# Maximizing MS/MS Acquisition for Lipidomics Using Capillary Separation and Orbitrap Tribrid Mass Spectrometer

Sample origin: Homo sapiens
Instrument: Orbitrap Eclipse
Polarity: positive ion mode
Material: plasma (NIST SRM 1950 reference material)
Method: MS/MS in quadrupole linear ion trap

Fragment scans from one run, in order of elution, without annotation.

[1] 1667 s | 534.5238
251.1931 (100), 265.2151 (99), 264.2180 (84), 250.2410 (69), 479.3420 (49), 239.1170 (27), 80.9810 (23), 252.1381 (21), 149.0040 (21), 282.2070 (18), 237.1630 (15), 423.1800 (14), 293.2520 (13), 253.2541 (13), 529.0750 (12), 440.2540 (12), 104.0270 (11), 517.9080 (11)

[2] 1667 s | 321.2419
98.9650 (100), 83.0000 (51), 68.9901 (48), 303.3521 (42), 95.0030 (40), 97.1320 (33), 81.0300 (29), 56.9640 (28), 149.1220 (27), 135.0870 (25), 120.9830 (23), 71.0580 (21), 54.9900 (19), 84.9981 (16), 217.1500 (16), 159.0531 (15), 227.2150 (15), 137.1461 (13)

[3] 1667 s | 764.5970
184.0410 (100), 185.1120 (38), 186.0940 (30), 623.5770 (14), 146.9531 (9), 187.1850 (7), 86.1130 (7), 551.4250 (6), 640.7340 (5), 640.4041 (5), 705.3880 (5), 287.2231 (4), 663.3680 (4), 387.2460 (4), 705.8060 (3), 194.9571 (3), 109.0431 (3), 607.3651 (3)

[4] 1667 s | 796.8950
183.9770 (100), 510.5200 (11), 125.1310 (3), 613.6060 (2)

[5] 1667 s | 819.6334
760.6220 (100), 636.6410 (56), 146.8931 (16), 614.6030 (14), 86.0920 (13), 184.0831 (8), 759.6490 (7), 635.6010 (6), 85.0240 (5), 71.0261 (5)

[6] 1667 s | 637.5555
71.0601 (100), 85.0711 (88), 581.2321 (15), 95.0550 (6), 66.9760 (5), 93.0120 (5), 81.0310 (5), 83.0760 (5), 525.1650 (5), 91.0071 (5), 99.0710 (5), 79.0070 (4), 109.1081 (4), 133.0630 (3), 121.0551 (3), 119.0601 (3), 525.4941 (3), 107.0070 (3)

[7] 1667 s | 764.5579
183.9830 (100), 102.0220 (70), 624.5590 (27), 185.0440 (20), 185.9850 (17), 147.0271 (17), 186.9620 (10), 706.4951 (10), 552.2451 (9), 608.5610 (8), 747.7371 (8), 664.5500 (8), 194.9751 (7), 280.2130 (7), 287.1830 (6), 95.1261 (6), 560.6431 (6), 582.4410 (5)

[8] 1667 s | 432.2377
119.0190 (100), 135.0141 (33), 362.0890 (7), 68.9680 (7), 167.0630 (6), 355.2581 (5), 129.0400 (5), 414.1481 (5), 415.3761 (3), 281.2240 (3), 107.0820 (3), 73.0650 (3), 147.0070 (2), 98.9360 (2), 90.9560 (2), 110.9891 (2), 158.9470 (2)

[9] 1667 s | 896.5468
184.2050 (100), 268.0200 (57), 713.4410 (40), 576.2311 (34), 86.0650 (33), 837.4171 (29), 104.0851 (28), 691.7130 (25), 94.8790 (23), 501.2970 (22), 837.7701 (22), 517.3621 (21), 613.5950 (21), 441.0500 (20), 469.1180 (20), 312.1230 (18), 850.4580 (18), 293.8930 (18)

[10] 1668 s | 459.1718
159.0240 (100), 383.3170 (85), 148.9971 (43), 225.0820 (36), 226.0820 (33), 240.0900 (30), 238.9731 (29), 222.0431 (28), 300.2031 (23), 166.8850 (21), 296.0230 (21), 90.9120 (18), 220.9770 (16), 299.8740 (15), 150.0130 (15), 299.0810 (14), 119.1570 (14), 167.2191 (13)

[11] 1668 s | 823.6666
184.0840 (100), 185.0500 (27), 186.0220 (13), 86.0701 (6), 766.6281 (3)

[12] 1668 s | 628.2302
341.2831 (100), 342.3170 (72), 262.1980 (41), 71.0121 (29), 516.3881 (28), 241.0611 (28), 97.0491 (27), 109.1300 (21), 203.2060 (20), 81.0880 (20), 572.4690 (20), 105.0410 (19), 132.9700 (18), 66.9721 (17), 355.1920 (17), 223.0660 (17), 354.8580 (16), 610.7120 (16)
